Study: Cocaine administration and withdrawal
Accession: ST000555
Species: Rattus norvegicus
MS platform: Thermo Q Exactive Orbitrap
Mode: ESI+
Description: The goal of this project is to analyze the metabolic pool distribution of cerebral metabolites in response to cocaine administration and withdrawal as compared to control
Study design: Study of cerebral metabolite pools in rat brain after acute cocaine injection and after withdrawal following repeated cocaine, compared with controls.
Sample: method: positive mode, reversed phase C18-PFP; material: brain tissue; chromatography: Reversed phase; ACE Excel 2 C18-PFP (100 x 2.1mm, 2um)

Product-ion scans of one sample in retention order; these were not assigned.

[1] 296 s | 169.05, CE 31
{"mz_array": [95.18, 107.14, 109.20, 123.15, 136.32, 137.05, 141.11, 150.07, 151.07, 152.10],
 "intensity_array": [33, 44, 66, 133, 44, 339, 320, 568, 1000, 33]}

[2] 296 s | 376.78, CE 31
{"mz_array": [209.11, 233.07, 343.42, 344.08, 345.07, 358.23, 359.17, 361.15, 361.90, 362.68],
 "intensity_array": [52, 53, 57, 346, 1000, 56, 183, 78, 180, 309]}

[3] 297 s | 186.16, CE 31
{"mz_array": [110.04, 123.21, 126.11, 139.19, 149.19, 153.10, 157.07, 167.10, 168.25, 169.08],
 "intensity_array": [783, 118, 97, 145, 107, 259, 173, 1000, 404, 502]}

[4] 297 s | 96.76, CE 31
{"mz_array": [55.15, 67.12, 69.19, 79.16],
 "intensity_array": [630, 39, 1000, 609]}

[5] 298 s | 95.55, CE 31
{"mz_array": [63.12, 67.20, 69.24, 79.10],
 "intensity_array": [298, 1000, 52, 140]}

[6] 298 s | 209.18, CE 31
{"mz_array": [194.14, 195.14, 209.18],
 "intensity_array": [1000, 113, 628]}

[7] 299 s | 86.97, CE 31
{"mz_array": [55.14, 57.11, 69.10],
 "intensity_array": [226, 36, 1000]}

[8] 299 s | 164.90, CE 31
{"mz_array": [132.01, 133.02, 133.97],
 "intensity_array": [110, 1000, 37]}

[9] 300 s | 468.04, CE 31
{"mz_array": [391.28, 393.33, 407.59, 424.45, 435.21, 436.13, 439.15, 449.21, 450.25, 451.30],
 "intensity_array": [224, 318, 223, 269, 484, 311, 249, 1000, 549, 273]}

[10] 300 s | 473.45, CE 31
{"mz_array": [286.97, 416.38, 417.62, 427.15, 431.18, 441.29, 451.85, 454.49, 455.31, 463.11],
 "intensity_array": [423, 533, 475, 459, 358, 949, 364, 827, 1000, 410]}

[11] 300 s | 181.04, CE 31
{"mz_array": [132.31, 133.16, 134.11, 135.12, 148.99, 162.06, 163.07],
 "intensity_array": [57, 653, 1000, 214, 102, 55, 89]}

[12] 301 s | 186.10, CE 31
{"mz_array": [110.18, 111.12, 138.98, 149.14, 153.08, 154.15, 157.10, 167.08, 168.08, 169.03],
 "intensity_array": [446, 76, 136, 163, 168, 156, 70, 1000, 260, 298]}
